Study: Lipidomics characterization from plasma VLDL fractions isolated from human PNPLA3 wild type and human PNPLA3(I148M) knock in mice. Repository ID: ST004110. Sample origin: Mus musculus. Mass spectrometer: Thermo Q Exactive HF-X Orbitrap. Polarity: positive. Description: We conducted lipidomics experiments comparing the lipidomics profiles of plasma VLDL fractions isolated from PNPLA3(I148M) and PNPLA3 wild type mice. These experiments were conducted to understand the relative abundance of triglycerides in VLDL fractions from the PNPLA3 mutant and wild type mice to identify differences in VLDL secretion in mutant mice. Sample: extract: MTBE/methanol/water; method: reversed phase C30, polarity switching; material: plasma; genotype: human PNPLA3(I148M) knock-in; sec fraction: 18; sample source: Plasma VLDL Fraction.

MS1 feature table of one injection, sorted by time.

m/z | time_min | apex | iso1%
388.3420 | 6.94 | 3.0e5 | -
747.5661 | 6.94 | 1.9e5 | -
363.3103 | 6.94 | 1.7e5 | -
406.3528 | 6.94 | 1.3e5 | -
470.3509 | 6.94 | 1.0e5 | -
450.3789 | 6.94 | 1.0e5 | -
313.1617 | 6.94 | 1.0e5 | -
416.3734 | 6.96 | 1.0e5 | -
409.3715 | 6.97 | 1.3e5 | -
340.3319 | 6.97 | 1.0e5 | -
615.4875 | 6.98 | 3.7e5 | -
513.4193 | 6.98 | 2.2e5 | -
760.5785 | 6.98 | 2.1e5 | -
762.6929 | 6.98 | 1.2e5 | -
432.2381 | 6.98 | 1.0e5 | -
760.6964 | 7.00 | 1.2e5 | -
385.2925 | 7.00 | 1.1e5 | -
785.6881 | 7.00 | 1.0e5 | -
791.5922 | 7.01 | 1.4e5 | -
448.3375 | 7.03 | 1.5e5 | -
364.3052 | 7.03 | 1.2e5 | -
497.4242 | 7.09 | 2.5e5 | -
666.6015 | 7.10 | 1.6e5 | -
701.6906 | 7.10 | 1.1e5 | -
804.6047 | 7.12 | 1.4e5 | -
629.5030 | 7.13 | 2.6e5 | -
740.5775 | 7.13 | 2.0e5 | -
421.3519 | 7.15 | 1.1e5 | -
245.1721 | 7.15 | 1.0e5 | -
739.7042 | 7.15 | 9.9e4 | -
540.4106 | 7.16 | 1.0e5 | -
351.3296 | 7.18 | 1.6e5 | -
487.3606 | 7.18 | 1.3e5 | -
616.4902 | 7.18 | 1.2e5 | -
510.4026 | 7.20 | 1.0e5 | -
226.9514 | 7.21 | 2.3e5 | -
220.9345 | 7.21 | 1.1e5 | -
740.6999 | 7.22 | 1.3e5 | -
392.3733 | 7.24 | 1.4e5 | -
739.5735 | 7.30 | 3.8e5 | -
665.5971 | 7.30 | 3.3e5 | -
478.4104 | 7.30 | 1.4e5 | -
786.6857 | 7.30 | 1.2e5 | -
701.6910 | 7.30 | 1.1e5 | -
231.1591 | 7.31 | 1.0e5 | -
683.6090 | 7.33 | 4.4e5 | -
679.6353 | 7.33 | 3.4e5 | -
384.3470 | 7.33 | 3.2e5 | -
759.6733 | 7.33 | 2.0e5 | -
716.6303 | 7.33 | 1.6e5 | -
256.2270 | 7.33 | 1.5e5 | -
875.7562 | 7.33 | 1.5e5 | -
761.5821 | 7.33 | 1.3e5 | -
477.4781 | 7.33 | 9.9e4 | -
353.3025 | 7.34 | 1.8e5 | -
309.1672 | 7.34 | 1.0e5 | -
317.1568 | 7.34 | 9.9e4 | -
406.3290 | 7.36 | 3.6e5 | -
761.6926 | 7.36 | 2.2e5 | -
230.1751 | 7.36 | 1.1e5 | -
725.6875 | 7.37 | 3.1e5 | -
760.6670 | 7.37 | 2.4e5 | -
680.6382 | 7.37 | 1.6e5 | -
769.7145 | 7.37 | 1.5e5 | -
760.6967 | 7.37 | 1.2e5 | -
305.0290 | 7.37 | 1.1e5 | -
211.1692 | 7.37 | 1.1e5 | -
707.1691 | 7.39 | 1.1e5 | -
702.2139 | 7.40 | 4.6e5 | 67
684.6601 | 7.42 | 1.6e5 | -
726.6931 | 7.43 | 1.2e5 | -
294.9388 | 7.51 | 1.2e5 | -
875.7563 | 7.61 | 1.5e5 | 56
740.7000 | 7.61 | 1.1e5 | -
701.6910 | 7.61 | 1.0e5 | -
701.5473 | 7.61 | 1.0e5 | -
684.6122 | 7.65 | 2.1e5 | -
347.0581 | 7.65 | 9.9e4 | -
470.4206 | 7.67 | 2.5e5 | -
706.6415 | 7.67 | 1.0e5 | -
760.6968 | 7.68 | 1.3e5 | -
786.6860 | 7.68 | 1.2e5 | -
266.1728 | 7.71 | 1.4e5 | -
424.2821 | 7.71 | 1.0e5 | -
666.6018 | 7.74 | 1.6e5 | -
492.4026 | 7.76 | 1.9e5 | -
409.3119 | 7.77 | 2.3e5 | -
407.3340 | 7.77 | 1.4e5 | -
542.4265 | 7.79 | 1.1e5 | -
348.0579 | 7.79 | 1.1e5 | -
220.9346 | 7.82 | 1.0e5 | -
265.0034 | 7.84 | 1.3e5 | -
689.5249 | 7.84 | 1.2e5 | -
283.2128 | 7.84 | 1.0e5 | -
293.2089 | 7.86 | 1.0e5 | -
356.9093 | 7.99 | 1.3e5 | -
339.3451 | 8.05 | 4.4e5 | -
423.3451 | 8.05 | 2.4e5 | -
216.1457 | 8.05 | 1.0e5 | -
419.3153 | 8.07 | 1.6e5 | -
265.0907 | 8.13 | 1.0e5 | -
345.0472 | 8.17 | 1.0e5 | -
441.2977 | 8.18 | 1.9e5 | -
360.3234 | 8.21 | 4.9e5 | -
312.3259 | 8.26 | 2.3e5 | -
256.0868 | 8.26 | 1.1e5 | -
201.1234 | 8.32 | 1.1e5 | -
717.5562 | 8.32 | 9.8e4 | -
730.6542 | 8.33 | 2.9e5 | -
675.6768 | 8.33 | 1.1e5 | -
223.0699 | 8.38 | 2.4e5 | -
752.6364 | 8.38 | 1.6e5 | -
337.1379 | 8.39 | 1.2e5 | -
751.6335 | 8.42 | 2.6e5 | -
709.6820 | 8.42 | 1.5e5 | -
731.6614 | 8.45 | 1.7e5 | -
302.2336 | 8.45 | 1.1e5 | -
875.7563 | 8.45 | 1.0e5 | -
333.1525 | 8.46 | 1.1e5 | -
225.1960 | 8.54 | 1.1e5 | -
697.6579 | 8.55 | 1.1e5 | -
776.2327 | 8.58 | 4.0e5 | 68
283.2129 | 8.60 | 1.1e5 | -
361.3271 | 8.63 | 1.3e5 | -
675.6767 | 8.63 | 1.0e5 | -
320.0358 | 8.66 | 1.0e5 | -
307.2490 | 8.66 | 9.9e4 | -
215.0791 | 8.79 | 2.2e5 | -
443.1831 | 8.79 | 1.4e5 | -
404.3314 | 8.79 | 1.2e5 | -
421.3519 | 9.08 | 1.0e5 | -
432.2383 | 9.23 | 1.1e5 | -
512.5041 | 9.25 | 1.7e5 | -
429.3188 | 9.37 | 1.0e5 | -
295.2491 | 9.39 | 1.0e5 | -
487.3608 | 9.41 | 1.3e5 | -
285.2981 | 9.51 | 1.0e5 | -
218.2115 | 9.53 | 1.1e5 | -
626.2160 | 9.62 | 1.2e5 | -
786.6323 | 9.66 | 4.7e5 | 48
447.3453 | 9.69 | 1.7e5 | -
850.2519 | 9.84 | 3.0e5 | 79
854.5548 | 9.85 | 1.0e5 | -
364.3054 | 9.87 | 1.2e5 | -
338.2174 | 10.03 | 1.1e5 | -
203.1504 | 10.07 | 1.1e5 | -
211.0927 | 10.07 | 1.1e5 | -
340.3323 | 10.09 | 1.0e5 | -
228.1456 | 10.18 | 1.3e5 | -
745.6574 | 10.21 | 4.4e5 | -
640.5867 | 10.21 | 1.2e5 | -
681.5825 | 10.22 | 2.5e5 | -
288.9219 | 10.24 | 2.8e5 | -
639.5827 | 10.27 | 1.8e5 | -
807.5637 | 10.28 | 1.2e5 | -
674.6202 | 10.32 | 3.4e5 | 52
660.6090 | 10.32 | 1.9e5 | -
746.6599 | 10.32 | 1.8e5 | -
409.3717 | 10.32 | 1.0e5 | -
528.4992 | 10.34 | 1.0e5 | -
487.3609 | 10.38 | 1.0e5 | -
830.5551 | 10.43 | 1.3e5 | -
370.3317 | 10.43 | 9.9e4 | -
230.1751 | 10.44 | 1.1e5 | -
480.5506 | 10.44 | 9.9e4 | -
804.6061 | 10.47 | 1.1e5 | -
381.3404 | 10.50 | 1.0e5 | -
800.5926 | 10.52 | 2.2e5 | -
806.5544 | 10.53 | 2.8e5 | -
725.6885 | 10.56 | 1.1e5 | -
804.5559 | 10.58 | 1.2e5 | -
531.4083 | 10.59 | 1.4e5 | -
701.5611 | 10.60 | 2.0e5 | -
321.2642 | 10.62 | 1.0e5 | -
323.1825 | 10.66 | 1.5e5 | -
706.5944 | 10.72 | 1.6e5 | -
271.1879 | 10.74 | 1.0e5 | -
325.1980 | 10.80 | 1.5e5 | -
306.0313 | 10.80 | 1.1e5 | -
705.5911 | 10.81 | 3.2e5 | -
874.5578 | 10.81 | 1.4e5 | -
328.2846 | 10.83 | 1.0e5 | -
340.3322 | 10.83 | 1.0e5 | -
227.1006 | 10.84 | 1.1e5 | -
295.2243 | 10.84 | 1.1e5 | -
771.6727 | 10.84 | 1.1e5 | -
266.1476 | 10.88 | 1.1e5 | -
663.6407 | 10.94 | 1.4e5 | -
496.3850 | 10.94 | 1.2e5 | -
800.5927 | 10.96 | 2.1e5 | -
830.5653 | 10.97 | 1.5e5 | 69
287.1827 | 10.97 | 1.0e5 | -
780.5542 | 10.99 | 1.6e5 | 50
244.1405 | 10.99 | 1.4e5 | -
804.6063 | 10.99 | 1.3e5 | -
267.1931 | 11.00 | 1.0e5 | -
925.2719 | 11.08 | 2.0e5 | 74
220.9346 | 11.08 | 1.3e5 | -
924.2714 | 11.09 | 2.2e5 | -
671.6089 | 11.11 | 1.1e5 | -
494.4764 | 11.12 | 2.3e5 | -
281.1721 | 11.12 | 1.3e5 | -
476.3068 | 11.14 | 1.1e5 | -
211.0927 | 11.16 | 1.1e5 | -
693.5911 | 11.16 | 1.0e5 | -
760.6670 | 11.18 | 1.3e5 | -
309.1673 | 11.19 | 1.1e5 | -
756.5546 | 11.21 | 4.5e5 | 48
353.1933 | 11.21 | 1.1e5 | -
356.2852 | 11.22 | 1.2e5 | -
273.1560 | 11.22 | 9.9e4 | -
689.5601 | 11.24 | 1.0e5 | -
257.1607 | 11.25 | 1.5e5 | -
746.6757 | 11.27 | 1.0e5 | -
487.3607 | 11.28 | 1.0e5 | -
297.2034 | 11.30 | 1.3e5 | -
323.1456 | 11.30 | 1.3e5 | -
313.1619 | 11.31 | 1.2e5 | -
806.5700 | 11.33 | 4.4e5 | 56
204.1240 | 11.34 | 1.0e5 | -
327.1776 | 11.36 | 1.3e5 | -
235.1915 | 11.36 | 1.1e5 | -
280.1760 | 11.37 | 1.3e5 | -
216.1593 | 11.37 | 9.9e4 | -
267.1929 | 11.39 | 1.3e5 | -
808.5720 | 11.40 | 1.2e5 | -
209.1649 | 11.42 | 1.1e5 | -
242.1610 | 11.43 | 1.1e5 | -
335.2192 | 11.45 | 1.0e5 | -
207.0853 | 11.49 | 1.4e5 | -
535.5023 | 11.49 | 1.0e5 | -
780.5544 | 11.50 | 3.1e5 | 35
245.1720 | 11.52 | 1.7e5 | -
291.2535 | 11.52 | 1.1e5 | -
230.1751 | 11.52 | 1.1e5 | -
308.2432 | 11.53 | 1.4e5 | -
293.1722 | 11.55 | 1.2e5 | -
250.1295 | 11.55 | 9.9e4 | -
540.5357 | 11.56 | 1.7e5 | -
339.2139 | 11.56 | 1.2e5 | -
212.1758 | 11.65 | 1.1e5 | -
249.1463 | 11.65 | 1.1e5 | -
227.1392 | 11.68 | 1.1e5 | -
443.3344 | 11.70 | 2.0e5 | -
405.1255 | 11.70 | 1.8e5 | -
487.3609 | 11.70 | 1.0e5 | -
512.3013 | 11.71 | 1.2e5 | -
337.1379 | 11.73 | 9.9e4 | -
295.2128 | 11.74 | 1.1e5 | -
508.5822 | 11.74 | 1.1e5 | -
457.2773 | 11.75 | 1.7e5 | -
309.2278 | 11.75 | 1.3e5 | -
266.1385 | 11.77 | 1.1e5 | -
241.0697 | 11.77 | 1.1e5 | -
255.1062 | 11.80 | 4.8e5 | -
255.1450 | 11.83 | 1.1e5 | -
339.2137 | 11.86 | 1.1e5 | -
237.1344 | 11.87 | 1.7e5 | -
213.1710 | 11.87 | 1.4e5 | -
211.0927 | 11.87 | 1.2e5 | -
262.2376 | 11.87 | 1.0e5 | -
776.5734 | 11.87 | 1.0e5 | -
240.1452 | 11.89 | 1.6e5 | -
267.2180 | 11.90 | 1.8e5 | -
216.1457 | 11.90 | 1.2e5 | -
283.2129 | 11.90 | 1.1e5 | -
207.1492 | 11.90 | 1.1e5 | -
248.1504 | 11.90 | 1.0e5 | -
225.1961 | 11.90 | 1.0e5 | -
533.5409 | 11.92 | 1.2e5 | -
229.1047 | 11.95 | 1.2e5 | -
756.5543 | 11.96 | 3.4e5 | 56
318.3003 | 11.96 | 1.3e5 | -
302.2337 | 11.96 | 1.3e5 | -
550.5392 | 11.96 | 1.1e5 | -
233.1537 | 11.98 | 1.6e5 | -
369.2978 | 11.98 | 1.4e5 | -
744.5542 | 11.98 | 1.4e5 | -
254.1689 | 11.98 | 1.2e5 | -
240.1530 | 11.98 | 1.2e5 | -
270.1558 | 11.98 | 1.2e5 | -
222.1348 | 11.98 | 1.1e5 | -
674.6201 | 11.98 | 1.1e5 | -
393.3392 | 11.99 | 3.9e5 | -
744.7009 | 11.99 | 3.7e5 | -
847.6039 | 11.99 | 1.8e5 | -
685.5694 | 11.99 | 1.4e5 | -
421.3519 | 11.99 | 1.3e5 | -
231.1350 | 11.99 | 1.2e5 | -
384.3258 | 11.99 | 1.2e5 | -
343.2243 | 11.99 | 1.1e5 | -
225.1606 | 11.99 | 1.0e5 | -
787.7093 | 12.00 | 1.8e5 | -
247.1549 | 12.00 | 1.1e5 | -
756.6809 | 12.02 | 2.0e5 | -
248.1241 | 12.03 | 1.7e5 | -
240.1899 | 12.03 | 1.1e5 | -
409.3719 | 12.03 | 1.0e5 | -
201.1234 | 12.05 | 1.3e5 | -
203.1504 | 12.05 | 1.1e5 | -
758.6777 | 12.08 | 2.4e5 | -
508.5818 | 12.09 | 3.3e5 | 36
801.7287 | 12.09 | 1.1e5 | -
724.7047 | 12.09 | 1.1e5 | -
245.1361 | 12.11 | 1.0e5 | -
204.1173 | 12.12 | 1.6e5 | -
254.1609 | 12.12 | 1.4e5 | -
283.1875 | 12.12 | 1.3e5 | -
563.5337 | 12.12 | 1.2e5 | -
215.1390 | 12.12 | 1.1e5 | -
211.1440 | 12.14 | 1.3e5 | -
323.1458 | 12.14 | 1.1e5 | -
313.1618 | 12.14 | 1.1e5 | -
690.6471 | 12.14 | 1.1e5 | -
414.2694 | 12.14 | 1.0e5 | -
231.1592 | 12.15 | 1.4e5 | -
549.4815 | 12.15 | 1.2e5 | -
251.2230 | 12.15 | 1.1e5 | -
212.1758 | 12.15 | 1.1e5 | -
860.7650 | 12.18 | 3.0e5 | -
798.7199 | 12.18 | 2.7e5 | 61
771.6947 | 12.20 | 3.0e5 | -
700.6361 | 12.20 | 2.7e5 | -
547.3997 | 12.20 | 2.3e5 | -
265.2386 | 12.20 | 1.8e5 | -
723.7086 | 12.20 | 1.7e5 | -
229.1046 | 12.20 | 1.1e5 | -
241.2022 | 12.21 | 3.4e5 | -
272.1549 | 12.21 | 2.4e5 | -
277.1406 | 12.21 | 2.0e5 | -
201.6380 | 12.21 | 1.9e5 | -
211.1805 | 12.21 | 1.9e5 | -
279.1813 | 12.21 | 1.8e5 | -
542.4266 | 12.21 | 1.6e5 | -
252.1447 | 12.21 | 1.6e5 | -
301.1620 | 12.21 | 1.5e5 | -
201.6436 | 12.21 | 1.5e5 | -
218.1080 | 12.21 | 1.5e5 | -
307.2490 | 12.21 | 1.4e5 | -
210.1603 | 12.21 | 1.4e5 | -
213.1710 | 12.21 | 1.3e5 | -
228.1456 | 12.21 | 1.3e5 | -
201.8893 | 12.21 | 1.1e5 | -
535.5025 | 12.21 | 1.1e5 | -
226.0991 | 12.22 | 2.0e5 | -
425.3664 | 12.22 | 1.8e5 | -
306.0312 | 12.22 | 1.2e5 | -
858.5865 | 12.22 | 1.2e5 | -
496.3850 | 12.22 | 1.2e5 | -
327.2016 | 12.22 | 1.1e5 | -
755.5567 | 12.24 | 3.4e5 | -
556.5301 | 12.24 | 3.1e5 | -
279.1063 | 12.24 | 3.0e5 | -
546.4885 | 12.24 | 2.5e5 | -
750.7232 | 12.24 | 2.0e5 | -
255.2178 | 12.24 | 1.9e5 | -
214.0498 | 12.24 | 1.5e5 | -
355.2451 | 12.24 | 1.3e5 | -
740.5778 | 12.24 | 1.2e5 | -
681.5792 | 12.25 | 4.8e5 | 42
269.0646 | 12.25 | 4.3e5 | -
549.5358 | 12.25 | 4.2e5 | -
393.4218 | 12.25 | 3.2e5 | -
360.3233 | 12.25 | 3.2e5 | -
757.6208 | 12.25 | 2.8e5 | -
669.6209 | 12.25 | 2.8e5 | -
647.6453 | 12.25 | 2.2e5 | -
268.1021 | 12.25 | 2.2e5 | -
241.0696 | 12.25 | 2.1e5 | -
276.1067 | 12.25 | 2.0e5 | -
381.2973 | 12.25 | 1.9e5 | -
388.8004 | 12.25 | 1.9e5 | -
381.1493 | 12.25 | 1.9e5 | -
663.6403 | 12.25 | 1.8e5 | -
455.3774 | 12.25 | 1.7e5 | -
782.5697 | 12.25 | 1.6e5 | -
239.1043 | 12.25 | 1.5e5 | -
287.1465 | 12.25 | 1.5e5 | -
214.1801 | 12.25 | 1.3e5 | -
309.1671 | 12.25 | 1.3e5 | -
275.1463 | 12.25 | 1.1e5 | -
251.1114 | 12.27 | 4.7e5 | -
409.3129 | 12.27 | 4.3e5 | 32
709.6921 | 12.27 | 3.6e5 | -
353.1543 | 12.27 | 3.6e5 | -
746.6988 | 12.27 | 2.6e5 | -
800.7254 | 12.27 | 2.0e5 | -
257.1721 | 12.27 | 1.8e5 | -
341.1932 | 12.27 | 1.7e5 | -
224.1501 | 12.27 | 1.6e5 | -
392.2878 | 12.27 | 1.6e5 | -
258.1561 | 12.27 | 1.4e5 | -
266.1966 | 12.27 | 1.3e5 | -
256.0868 | 12.27 | 1.3e5 | -
240.1147 | 12.28 | 4.7e5 | -
283.0801 | 12.28 | 4.2e5 | -
237.0959 | 12.28 | 3.3e5 | -
477.4782 | 12.28 | 3.0e5 | -
392.3134 | 12.28 | 2.9e5 | -
814.7148 | 12.28 | 2.5e5 | 80
